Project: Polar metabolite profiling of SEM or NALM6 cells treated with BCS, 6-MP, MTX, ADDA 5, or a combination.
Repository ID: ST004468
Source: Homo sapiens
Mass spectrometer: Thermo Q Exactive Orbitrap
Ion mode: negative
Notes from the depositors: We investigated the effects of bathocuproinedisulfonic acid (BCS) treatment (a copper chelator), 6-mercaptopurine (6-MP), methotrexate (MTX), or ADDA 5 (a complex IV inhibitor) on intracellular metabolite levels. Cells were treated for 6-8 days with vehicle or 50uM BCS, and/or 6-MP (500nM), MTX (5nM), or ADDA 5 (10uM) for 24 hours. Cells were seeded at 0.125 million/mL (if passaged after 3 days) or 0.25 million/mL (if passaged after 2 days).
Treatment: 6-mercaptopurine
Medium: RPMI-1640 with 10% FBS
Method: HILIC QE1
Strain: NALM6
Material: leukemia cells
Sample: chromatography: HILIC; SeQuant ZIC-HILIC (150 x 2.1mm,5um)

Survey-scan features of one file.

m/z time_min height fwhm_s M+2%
259.055 2.40 5.5e5 4 -
233.057 2.40 5.5e5 5 -
267.063 2.40 5.4e5 5 -
476.079 2.40 5.4e5 6 -
113.036 2.40 5.3e5 8 -
73.017 2.48 6.2e6 11 -
76.988 2.48 3.9e6 10 -
103.004 2.48 7.2e5 11 -
237.052 2.51 8.1e6 6 -
272.051 2.54 6.4e6 3 4
413.943 2.54 5.8e6 4 -
337.992 2.54 5.7e6 4 8
138.020 2.54 5.0e6 6 -
138.002 2.54 4.4e6 6 -
161.036 2.54 3.2e6 6 -
133.041 2.54 2.8e6 6 -
150.044 2.54 2.7e6 6 -
226.018 2.54 2.4e6 4 -
192.013 2.54 2.1e6 5 -
426.956 2.54 1.9e6 3 -
306.020 2.54 1.9e6 4 -
591.160 2.54 1.9e6 7 -
620.041 2.54 1.7e6 3 3
141.983 2.54 1.7e6 6 -
407.002 2.54 1.6e6 3 -
245.972 2.54 1.4e6 4 -
410.961 2.54 1.4e6 4 -
167.046 2.54 1.3e6 16 -
449.013 2.54 1.2e6 4 -
123.020 2.54 1.2e6 6 -
265.029 2.54 1.1e6 4 -
105.046 2.54 1.1e6 14 -
235.073 2.54 1.0e6 4 -
290.061 2.54 1.0e6 3 -
119.025 2.54 9.2e5 5 -
106.017 2.54 9.1e5 6 -
260.050 2.54 8.6e5 3 -
229.959 2.54 8.6e5 3 -
257.982 2.54 8.2e5 4 -
275.068 2.54 6.8e5 4 -
213.964 2.54 6.8e5 5 -
295.040 2.54 6.5e5 4 -
222.982 2.54 6.0e5 5 -
274.003 2.54 6.0e5 3 -
192.067 2.54 5.9e5 5 -
137.025 2.54 5.7e5 16 -
176.036 2.54 5.6e5 5 -
293.079 2.54 5.5e5 5 -
198.065 2.59 8.1e5 6 -
162.044 2.59 5.8e5 8 -
337.992 2.64 7.6e6 4 8
193.062 2.64 6.6e6 8 -
290.991 2.64 6.5e6 4 7
237.052 2.64 6.2e6 3 -
426.955 2.64 5.4e6 4 -
310.003 2.64 5.2e6 4 -
137.036 2.64 5.0e6 10 -
209.057 2.64 5.0e6 16 -
272.051 2.64 4.6e6 5 -
183.995 2.64 4.5e6 6 -
410.961 2.64 4.2e6 4 7
147.057 2.64 4.0e6 8 -
109.041 2.64 4.0e6 23 -
545.046 2.64 3.9e6 5 12
265.029 2.64 3.5e6 5 -
449.013 2.64 3.4e6 5 -
148.994 2.64 3.2e6 8 -
179.046 2.64 3.2e6 11 -
250.018 2.64 2.9e6 5 -
255.233 2.64 2.9e6 5 -
522.084 2.64 2.9e6 4 -
226.018 2.64 2.8e6 5 -
185.003 2.64 2.8e6 10 -
190.055 2.64 2.8e6 8 30
177.031 2.64 2.6e6 8 -
380.056 2.64 2.6e6 4 1
306.020 2.64 2.5e6 4 -
309.019 2.64 2.5e6 5 -
490.883 2.64 2.5e6 5 23
222.982 2.64 2.2e6 3 -
468.019 2.64 2.2e6 5 -
407.002 2.64 2.2e6 4 -
126.012 2.64 2.1e6 10 -
212.057 2.64 2.0e6 16 -
284.024 2.64 1.9e6 3 -
164.989 2.64 1.9e6 10 -
191.047 2.64 1.8e6 10 -
210.023 2.64 1.7e6 6 -
136.041 2.64 1.7e6 27 -
352.992 2.64 1.7e6 5 -
293.177 2.64 1.5e6 5 -
195.078 2.64 1.5e6 10 -
168.013 2.64 1.5e6 35 -
205.062 2.64 1.5e6 6 -
175.025 2.64 1.5e6 21 -
165.031 2.64 1.4e6 10 -
379.007 2.64 1.4e6 5 -
183.984 2.64 1.4e6 11 -
195.041 2.64 1.3e6 16 -
338.100 2.64 1.2e6 5 -
605.972 2.64 1.2e6 5 -
591.160 2.64 1.2e6 3 -
422.998 2.64 1.2e6 4 -
204.078 2.64 1.1e6 6 -
577.089 2.64 1.1e6 5 -
235.073 2.64 1.1e6 5 -
353.100 2.64 1.1e6 5 -
242.177 2.64 1.1e6 5 -
378.041 2.64 1.1e6 5 -
692.994 2.64 1.1e6 4 3
151.010 2.64 1.0e6 5 -
236.068 2.64 1.0e6 4 -
219.078 2.64 1.0e6 8 -
150.002 2.64 9.8e5 10 -
341.026 2.64 9.8e5 4 -
350.046 2.64 9.7e5 4 -
416.096 2.64 9.6e5 4 -
548.063 2.64 9.5e5 3 -
552.094 2.64 9.1e5 4 -
293.079 2.64 8.6e5 5 -
217.062 2.64 8.6e5 6 -
175.051 2.64 8.5e5 10 -
277.029 2.64 8.1e5 4 -
137.007 2.64 7.9e5 8 -
128.009 2.64 7.8e5 6 -
247.073 2.64 7.6e5 4 -
323.089 2.64 7.5e5 4 -
275.068 2.64 7.4e5 5 -
219.041 2.64 7.3e5 16 -
149.072 2.64 7.3e5 8 -
197.977 2.64 7.2e5 8 -
346.051 2.64 7.1e5 3 -
236.003 2.64 7.1e5 4 -
113.025 2.64 7.0e5 21 -
290.061 2.64 7.0e5 5 -
216.993 2.64 7.0e5 10 -
396.034 2.64 6.8e5 4 -
140.035 2.64 6.8e5 16 -
147.020 2.64 6.8e5 10 -
263.068 2.64 6.8e5 5 -
136.052 2.64 6.7e5 16 -
207.041 2.64 6.7e5 19 -
350.010 2.64 6.7e5 4 -
476.078 2.64 6.6e5 4 -
210.041 2.64 6.6e5 16 -
101.061 2.64 6.6e5 16 -
186.114 2.64 6.4e5 10 -
364.992 2.64 6.3e5 10 -
215.956 2.64 6.2e5 11 -
279.992 2.64 6.2e5 5 -
410.065 2.64 6.1e5 4 -
166.051 2.64 6.0e5 10 -
225.034 2.64 6.0e5 5 -
260.051 2.64 5.9e5 5 -
251.027 2.64 5.6e5 4 -
167.018 2.64 5.6e5 10 -
475.112 2.64 5.6e5 3 -
403.964 2.64 5.4e5 5 -
139.994 2.64 5.4e5 13 -
392.987 2.66 2.3e6 5 -
261.938 2.66 1.3e6 5 -
533.994 2.66 5.3e5 6 -
295.040 2.67 2.6e6 5 -
266.013 2.67 1.8e6 5 -
182.046 2.67 1.4e6 14 -
278.013 2.67 1.0e6 5 -
163.077 2.67 7.5e5 21 -
358.022 2.67 6.9e5 5 29
394.072 2.67 6.8e5 5 -
226.036 2.67 6.5e5 5 -
340.034 2.72 2.3e6 8 -
91.022 2.72 1.5e6 10 -
95.025 2.72 9.5e5 21 -
134.047 2.72 9.4e5 18 -
122.036 2.72 8.9e5 13 -
199.961 2.72 8.6e5 16 -
134.036 2.72 7.2e5 14 -
107.025 2.72 7.0e5 10 -
225.052 2.72 6.1e5 3 -
316.040 2.72 5.5e5 4 -
256.237 2.72 5.5e5 3 -
148.052 2.72 5.5e5 11 -
197.979 2.72 5.4e5 8 -
96.009 2.72 5.3e5 10 -
181.062 2.80 7.1e6 14 -
121.030 2.80 5.3e6 16 -
107.992 2.80 4.9e6 6 -
111.009 2.80 2.4e6 13 -
442.933 2.80 2.4e6 3 -
253.047 2.80 2.4e6 3 -
181.015 2.80 2.0e6 16 -
322.981 2.80 1.9e6 3 -
83.014 2.80 1.8e6 10 -
222.982 2.80 1.8e6 3 -
353.050 2.80 1.8e6 5 -
144.030 2.80 1.5e6 13 -
441.080 2.80 1.5e6 4 -
354.030 2.80 1.1e6 3 -
217.977 2.80 8.9e5 5 -
197.977 2.80 8.8e5 16 -
